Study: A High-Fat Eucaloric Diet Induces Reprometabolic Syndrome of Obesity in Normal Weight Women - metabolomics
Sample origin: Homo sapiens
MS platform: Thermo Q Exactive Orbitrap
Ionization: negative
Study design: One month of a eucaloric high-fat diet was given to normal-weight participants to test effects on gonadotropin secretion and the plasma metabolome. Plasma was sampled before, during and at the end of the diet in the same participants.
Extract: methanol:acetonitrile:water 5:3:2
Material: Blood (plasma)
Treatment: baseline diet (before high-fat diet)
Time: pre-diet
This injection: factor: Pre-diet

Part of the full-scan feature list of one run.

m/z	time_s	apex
240.059	148	1.3e5
241.056	148	1.3e5
456.271	148	1.2e5
258.100	148	6.3e4
207.088	148	6.3e4
125.071	148	5.9e4
279.233	148	5.5e4
467.322	148	7.6e4
232.084	148	7.2e4
465.307	148	5.8e4
129.029	148	4.7e4
483.370	148	9.6e4
313.239	148	5.5e4
93.044	149	1.5e5
780.520	149	1.1e5
417.303	149	8.1e4
341.270	149	7.8e4
418.344	149	6.2e4
231.089	149	5.4e4
244.084	149	5.1e4
80.024	149	3.5e5
94.040	149	2.5e5
173.057	149	1.0e5
169.061	149	7.8e4
137.082	149	6.3e4
493.284	149	5.7e4
251.202	150	2.1e5
779.518	150	1.8e5
389.344	150	6.7e4
491.299	150	4.9e4
453.239	150	4.5e4
269.249	150	4.4e4
77.258	151	1.1e5
129.975	151	8.5e4
431.318	151	8.3e4
347.263	151	7.9e4
162.030	151	6.1e4
128.958	151	5.5e4
205.966	151	5.4e4
187.073	151	2.2e5
187.097	151	2.0e5
106.043	151	2.0e5
389.336	151	1.8e5
305.127	151	8.1e4
214.092	151	7.5e4
185.046	151	7.4e4
177.041	151	7.2e4
119.048	151	6.8e4
126.030	151	6.3e4
112.998	151	5.9e4
283.228	151	4.7e4
271.228	151	2.0e5
535.274	151	1.6e5
527.254	151	1.6e5
409.262	151	1.1e5
495.318	151	9.0e4
313.079	151	5.8e4
525.202	152	3.3e5
465.359	152	1.8e5
389.331	152	1.4e5
517.390	152	1.4e5
535.409	152	1.0e5
608.517	152	8.3e4
474.388	152	7.5e4
467.374	152	6.4e4
781.520	152	5.7e4
831.676	152	5.1e4
685.491	152	1.1e5
323.223	152	9.5e4
345.205	152	9.1e4
657.529	153	2.0e5
607.514	153	1.9e5
395.220	153	1.2e5
735.506	153	1.1e5
489.359	153	9.7e4
171.102	153	2.9e5
313.239	153	1.2e5
389.258	153	1.1e5
239.202	154	2.0e5
389.283	154	1.7e5
443.317	154	9.5e4
375.274	154	8.5e4
750.530	154	6.3e4
531.249	154	6.1e4
174.886	154	5.5e4
93.824	154	5.0e4
277.184	154	4.6e4
421.300	154	7.6e4
246.100	154	6.3e4
373.278	154	6.0e4
147.075	154	6.0e4
201.097	154	5.9e4
135.894	154	5.8e4
282.111	154	5.5e4
472.261	154	4.3e4
481.303	154	1.1e5
102.955	154	6.7e4
162.086	154	6.7e4
135.038	154	6.2e4
208.062	154	5.8e4
135.075	154	4.7e4
90.008	155	3.4e5
100.998	155	2.4e5
535.402	155	8.8e4
283.228	155	8.1e4
135.944	155	6.7e4
162.030	155	7.5e4
125.071	155	6.4e4
127.014	155	5.8e4
218.068	155	5.7e4
87.019	155	5.3e4
806.591	155	4.6e4
413.291	155	9.7e4
85.028	155	6.7e4
84.019	155	5.1e4
311.296	156	2.5e5
136.890	156	1.8e5
765.552	156	5.7e4
142.019	156	5.2e4
106.043	157	1.7e5
465.308	157	7.9e4
337.312	157	3.7e4
371.220	157	6.7e4
451.326	157	5.6e4
162.086	158	7.0e4
273.207	158	1.6e5
877.580	158	7.3e4
214.092	158	5.7e4
568.362	158	4.8e4
295.189	158	2.3e5
635.475	158	1.9e5
323.190	158	9.8e4
309.205	158	8.1e4
745.559	158	5.5e4
279.111	159	9.6e4
201.097	159	9.3e4
305.127	159	9.1e4
265.121	159	8.0e4
226.073	159	7.6e4
226.092	159	7.5e4
263.105	159	7.4e4
258.100	159	7.1e4
269.116	159	6.4e4
353.343	159	5.3e4
389.283	159	1.4e5
248.080	159	6.5e4
451.292	159	6.3e4
285.244	159	5.3e4
269.249	159	5.3e4
375.262	159	5.2e4
672.353	159	4.8e4
868.602	159	4.7e4
806.591	159	4.7e4
803.564	159	4.5e4
671.297	159	6.6e4
116.923	160	1.2e5
349.205	160	1.1e5
229.121	160	8.8e4
276.100	160	8.4e4
173.057	160	7.8e4
268.132	160	7.7e4
215.093	160	7.5e4
178.073	160	7.4e4
213.078	160	7.3e4
148.087	160	6.5e4
208.062	160	6.0e4
141.066	160	6.0e4
299.223	160	2.3e5
321.205	160	2.3e5
661.491	160	9.2e4
335.221	160	7.2e4
511.401	160	6.0e4
292.132	160	5.9e4
164.057	160	5.5e4
613.329	160	4.9e4
156.990	160	4.8e4
239.060	161	2.6e5
313.079	161	8.5e4
141.029	161	4.8e4
94.028	161	6.6e4
439.343	161	6.0e4
100.998	162	3.2e5
124.014	162	9.8e4
375.314	162	8.3e4
465.308	162	6.0e4
421.333	163	8.5e4
337.192	163	8.3e4
687.506	163	3.7e5
361.236	163	3.3e5
559.474	163	3.1e5
69.808	163	1.6e5
419.152	163	1.1e5
67.726	163	8.3e4
135.894	163	8.0e4
194.049	163	5.4e4
364.211	163	7.8e4
446.336	164	1.9e5
463.344	164	9.5e4
77.013	164	8.5e4
305.198	164	6.3e4
112.998	164	5.6e4
340.204	164	5.5e4
151.070	164	5.4e4
201.097	164	7.5e4
148.087	164	6.4e4
557.458	165	1.8e5
750.530	165	5.8e4
404.329	165	5.5e4
806.591	165	5.5e4
253.084	165	7.7e4
267.100	165	7.6e4
163.098	165	7.5e4
231.088	165	6.8e4
291.112	165	6.6e4
270.111	165	6.1e4
263.105	165	6.0e4
245.116	165	5.8e4
178.073	165	5.8e4
84.020	165	5.6e4
136.014	165	4.9e4
164.057	165	4.9e4
748.529	165	4.5e4
135.038	165	5.6e4
218.068	166	6.4e4
103.039	166	5.1e4
613.330	166	4.2e4
414.305	166	7.7e4
226.093	166	6.5e4
199.170	166	6.0e4
116.933	166	5.9e4
615.360	166	5.6e4
585.529	166	5.4e4
373.278	166	5.0e4
116.924	167	1.4e5
120.043	167	7.3e4
795.576	167	7.0e4
85.028	167	5.6e4
144.922	167	1.5e5
389.331	167	1.4e5
201.906	167	1.1e5
146.965	167	1.1e5
156.944	167	6.8e4
375.262	167	6.2e4
473.221	167	4.5e4
194.988	167	4.3e4
687.579	167	2.1e5
375.274	167	1.5e5
375.319	167	1.4e5
536.381	167	1.3e5
535.406	167	1.0e5
433.332	167	8.1e4
174.886	167	6.5e4
582.379	167	6.1e4
347.263	167	5.6e4
635.545	167	5.4e4
142.019	167	4.9e4
613.385	167	4.8e4
571.513	168	1.8e5
378.293	168	1.7e5
853.579	168	1.0e5
309.205	168	6.6e4
164.057	168	5.8e4
786.674	168	5.2e4
155.045	168	4.7e4
844.607	168	4.6e4
375.326	168	4.6e4
330.292	168	4.5e4
132.922	168	4.4e4
198.931	168	3.9e4
451.292	169	6.0e4
517.390	169	5.4e4
415.307	170	1.3e5
401.291	170	8.4e4
125.071	170	5.1e4
102.018	170	5.1e4
599.370	170	4.0e4
142.974	170	3.7e4
392.320	170	8.0e4
194.049	170	5.5e4
96.066	170	4.4e4
134.046	171	6.4e4
102.955	171	5.7e4
117.932	171	5.0e4
205.966	171	9.9e4
258.100	171	7.1e4
194.905	171	6.6e4
123.038	171	6.3e4
87.019	171	5.5e4
206.068	171	4.8e4
160.934	172	2.2e5
256.846	172	1.2e5
521.395	172	9.4e4
161.913	172	8.9e4
868.602	172	6.8e4
340.204	172	5.6e4
331.265	172	3.7e5
276.100	172	7.3e4
213.097	172	5.5e4
473.364	172	5.0e4
415.322	173	1.4e5
113.071	173	5.9e4
129.975	173	7.3e4
805.580	173	6.1e4
129.045	174	1.1e5
145.059	174	9.2e4
201.097	174	7.8e4
129.029	174	5.0e4
803.565	174	6.8e4
582.379	174	6.3e4
593.374	174	3.6e5
827.565	174	3.3e5
116.924	174	3.3e5
597.369	174	3.2e5
116.923	174	2.7e5
473.385	174	2.5e5
614.359	174	2.2e5
403.325	174	1.9e5
447.349	174	1.9e5
702.598	174	1.7e5
392.283	174	1.7e5
688.582	174	1.5e5
587.340	174	1.0e5
617.483	174	1.0e5
785.671	174	1.0e5
97.328	174	9.2e4
657.336	174	8.3e4
367.358	174	8.1e4
217.854	174	8.0e4
877.580	174	7.7e4
898.492	174	7.5e4
922.491	174	7.4e4
414.305	174	7.2e4
174.886	174	6.7e4
305.198	174	6.6e4
840.537	174	5.6e4
93.824	174	5.6e4
144.043	175	9.6e4
142.019	175	6.6e4
199.170	175	5.7e4
205.966	175	5.6e4
141.029	175	5.3e4
525.202	175	4.9e4
176.082	175	1.5e5
194.049	175	6.5e4
405.304	175	5.7e4
116.923	175	2.9e5
124.058	175	7.2e4
125.071	175	6.6e4
198.931	175	5.8e4
341.270	176	1.4e5
389.331	176	1.3e5
199.098	176	1.1e5
158.071	177	3.4e5
112.050	177	1.2e5
207.088	177	9.4e4
246.100	177	9.1e4
175.098	177	1.6e5
192.088	177	9.1e4
319.143	177	8.8e4
231.089	177	8.2e4
212.057	177	7.5e4
169.061	177	6.3e4
122.054	178	1.0e5
141.066	178	9.3e4
284.127	178	7.4e4
190.109	178	6.7e4
329.288	178	2.5e5
242.176	178	8.8e4
509.362	178	1.7e5
324.224	178	1.1e5
299.259	178	9.5e4
185.027	178	8.6e4
176.065	178	6.7e4
226.110	179	1.9e5
180.077	179	1.7e5
174.086	179	1.3e5
263.105	179	1.3e5
162.086	179	1.2e5
135.038	179	1.2e5
240.089	179	1.0e5
265.096	179	8.5e4
765.553	179	8.1e4
147.075	179	8.0e4
253.096	179	8.0e4
212.069	179	7.2e4
238.110	179	6.8e4
533.455	179	3.7e5
312.172	179	2.1e5
540.435	179	1.4e5
395.151	179	1.3e5
557.457	179	9.7e4
65.059	179	9.2e4
748.529	179	5.8e4
315.254	179	3.2e5
65.060	179	3.1e5
729.626	179	2.9e5
367.262	179	2.3e5
807.603	179	2.2e5
366.268	179	1.5e5
495.318	179	1.4e5
